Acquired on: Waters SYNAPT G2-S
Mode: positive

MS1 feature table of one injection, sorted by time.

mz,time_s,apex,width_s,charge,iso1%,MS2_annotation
659.260,316,1.4e3,24,-,-,
332.331,321,2.9e4,308,-,-,
208.169,321,9.3e3,276,1,19,
360.362,321,4.9e3,308,-,-,
197.007,321,1.4e3,25,-,-,
181.170,324,1.8e3,243,-,-,
138.055,328,2.6e3,20,-,-,
284.331,328,2.3e3,291,1,27,
112.896,328,1.5e3,60,-,-,
333.334,336,7.2e3,308,-,-,
230.248,336,2.1e3,89,1,19,
246.170,341,1.4e4,28,1,17,
187.096,341,1.5e3,25,-,-,
313.084,345,3.7e3,20,-,-,
208.042,345,3.5e3,20,-,-,
351.040,345,2.3e3,20,-,-,
335.067,345,2.1e3,25,-,-,
365.156,345,1.4e3,72,-,-,
355.262,349,2.2e4,33,1,26,
373.272,349,8.8e3,33,1,24,
426.320,349,4.0e3,33,1,33,
447.248,349,2.9e3,33,1,23,
431.275,349,1.7e3,36,-,-,
751.228,353,1.6e3,65,-,-,
802.244,356,2.4e3,42,-,-,
290.159,361,6.0e4,24,1,14,
799.245,361,7.3e3,74,1,74,
385.271,361,4.1e3,17,1,28,
169.134,361,2.8e3,90,-,-,
721.502,361,2.8e3,53,1,47,
231.086,361,1.6e3,24,-,-,
309.217,361,1.4e3,94,-,-,
361.273,365,2.3e4,17,1,26,
603.290,365,6.1e3,28,1,36,
570.280,365,6.1e3,20,1,26,
659.255,365,6.0e3,17,1,38,
643.283,365,4.1e3,17,1,30,
621.301,365,3.9e3,25,1,27,
546.279,365,3.8e3,21,1,25,
363.287,365,3.1e3,17,1,16,
269.226,365,2.2e3,20,-,-,
681.238,365,2.0e3,20,-,-,
697.212,365,1.9e3,17,-,-,
339.288,365,1.4e3,53,-,-,
281.106,370,1.3e4,20,-,-,
237.117,370,9.8e3,20,-,-,
171.149,370,4.2e3,53,-,-,
337.272,370,2.1e3,20,1,27,
251.133,370,1.9e3,17,-,-,
100.076,370,1.8e3,44,-,-,
508.303,370,1.4e3,17,-,-,
341.304,373,1.0e4,20,1,27,
526.311,373,4.4e3,17,1,29,
188.176,373,4.1e3,44,-,-,
344.998,373,3.7e3,33,-,-,
178.043,373,1.8e3,17,-,-,
137.046,378,5.7e5,20,1,5,
291.069,378,2.0e4,25,1,13,
583.322,378,1.9e4,15,1,33,
119.035,378,1.2e4,25,1,9,
110.035,378,1.1e4,25,-,-,
269.088,378,1.1e4,15,-,-,
159.028,378,9.0e3,20,-,-,
559.148,378,6.1e3,20,1,25,
565.311,378,5.3e3,15,1,31,
575.121,378,4.0e3,24,1,32,
175.002,378,3.9e3,28,-,-,
639.287,378,3.9e3,40,1,27,
118.086,378,3.3e3,81,-,-,
329.025,378,3.3e3,24,-,-,
537.165,378,3.2e3,15,-,-,
581.306,378,2.7e3,15,1,27,
240.232,378,2.6e3,40,1,20,
623.315,378,2.4e3,20,1,29,
134.118,378,2.0e3,94,-,-,
327.140,378,1.7e3,15,-,-,
150.077,378,1.7e3,20,-,-,
235.014,378,1.6e3,20,-,-,
120.019,378,1.6e3,15,-,-,
307.043,381,7.9e4,33,1,11,
232.154,381,4.6e4,20,1,12,
173.081,381,4.9e3,20,-,-,
555.291,381,4.6e3,17,1,16,
305.160,381,4.5e3,20,-,-,
313.273,381,2.8e3,28,1,32,
577.280,381,2.2e3,25,1,54,
577.276,385,2.5e3,24,1,48,
120.081,390,8.4e4,17,1,9,C8H10N+
103.054,390,1.3e4,17,1,10,
166.086,390,6.3e3,17,-,-,
782.566,390,2.8e3,45,1,40,
760.578,390,2.7e3,44,1,49,
149.060,390,1.6e3,17,-,-,
786.594,390,1.5e3,32,-,-,
382.178,393,2.7e4,28,1,22,
338.189,393,1.5e4,25,1,18,
185.098,393,5.8e3,21,-,-,
118.065,393,5.2e3,28,1,12,
807.569,393,1.6e3,45,1,82,
645.329,398,8.0e3,17,1,35,
623.345,398,7.3e3,17,1,31,
282.090,398,3.2e3,20,-,-,
132.102,398,2.4e3,28,-,-,
625.362,398,2.0e3,17,1,50,
533.322,398,1.5e3,24,-,-,
158.118,401,4.8e5,17,1,7,
188.071,401,2.3e4,20,1,13,
146.060,401,1.3e4,20,1,10,
621.330,401,5.6e3,17,1,38,
420.134,401,5.3e3,24,1,26,
144.081,401,5.0e3,17,-,-,
597.330,401,3.6e3,20,1,30,
462.265,401,2.5e3,17,1,39,
238.100,401,1.4e3,13,-,-,
196.073,401,1.4e3,20,-,-,
159.092,406,2.1e3,20,-,-,
595.315,406,1.8e3,20,-,-,
404.161,406,1.5e3,24,1,33,
758.566,410,4.9e3,49,1,49,
806.566,410,3.2e3,45,-,-,
126.091,410,2.3e3,28,-,-,
170.060,410,2.1e3,20,-,-,
786.602,410,1.5e3,49,1,67,
244.079,413,8.6e3,12,-,-,
260.053,413,6.8e3,12,-,-,
230.070,413,4.0e3,15,-,-,
301.143,413,3.4e3,15,-,-,
208.014,413,2.3e3,15,-,-,
214.092,413,1.9e3,15,-,-,
176.066,413,1.8e3,15,-,-,
323.125,413,1.6e3,20,-,-,
138.055,418,4.2e3,16,-,-,
144.102,422,3.3e4,21,1,7,
182.057,422,2.5e3,12,-,-,
176.875,422,1.9e3,20,-,-,
104.107,426,1.3e5,28,1,6,
251.009,430,1.8e3,15,-,-,
156.042,434,2.5e4,20,1,6,
152.057,434,1.3e4,20,1,6,
140.069,434,1.2e4,15,1,7,
257.148,434,7.1e3,15,-,-,
153.041,434,6.0e3,15,-,-,
228.952,434,3.7e3,20,-,-,
220.118,434,3.1e3,15,-,-,
218.139,434,3.0e3,15,1,13,
273.121,434,2.9e3,15,-,-,
112.053,434,2.7e3,20,-,-,
216.054,434,2.1e3,15,-,-,
135.030,434,2.0e3,16,-,-,
136.014,434,1.7e3,15,-,-,
118.087,438,3.1e5,28,1,5,
322.054,438,3.9e3,16,-,-,
133.032,446,2.0e3,23,-,-,
833.225,446,1.5e3,31,-,-,
240.109,446,1.5e3,16,-,-,
799.245,454,5.2e3,36,-,-,
800.247,454,4.3e3,36,1,78,
195.036,454,2.9e3,20,-,-,
282.067,458,2.9e3,15,-,-,
178.144,458,2.2e3,23,1,15,
230.186,462,1.7e4,15,-,-,
200.122,462,1.0e4,20,-,-,
141.048,462,4.3e3,15,-,-,
229.154,462,4.0e3,52,1,13,
244.112,462,2.9e3,16,-,-,
100.076,462,2.0e3,15,-,-,
137.071,466,4.9e3,12,-,-,
276.180,466,3.3e3,12,-,-,
281.106,469,7.4e3,15,1,13,
364.903,469,3.6e3,36,1,10,
237.117,469,3.6e3,20,-,-,
348.929,469,2.8e3,52,-,-,
217.105,469,1.5e3,20,-,-,
138.055,474,9.2e4,36,1,7,
120.102,474,9.0e4,20,1,6,
102.092,474,3.7e4,20,1,6,
201.934,474,5.3e3,53,-,-,
134.118,474,3.4e3,36,-,-,
262.165,478,4.2e4,16,1,14,
122.071,478,1.4e4,21,1,8,
144.048,478,1.2e4,21,-,-,
379.142,478,8.3e3,16,1,21,
335.153,478,6.6e3,16,-,-,
265.112,478,5.0e3,21,-,-,
119.118,478,2.2e3,20,-,-,
174.112,478,1.9e3,21,-,-,
332.956,478,1.7e3,36,-,-,
511.898,478,1.5e3,36,-,-,
204.123,482,1.7e5,20,1,9,
145.050,482,1.9e4,17,1,7,
185.960,482,2.9e3,52,-,-,
473.937,482,1.8e3,33,-,-,
233.063,482,1.6e3,36,-,-,
848.980,482,1.5e3,23,-,-,
216.054,482,1.5e3,17,-,-,
169.986,482,1.5e3,52,-,-,
212.103,482,1.4e3,21,-,-,
136.076,486,1.0e4,17,1,12,
119.049,486,7.7e3,17,-,-,
123.044,486,6.1e3,17,-,-,
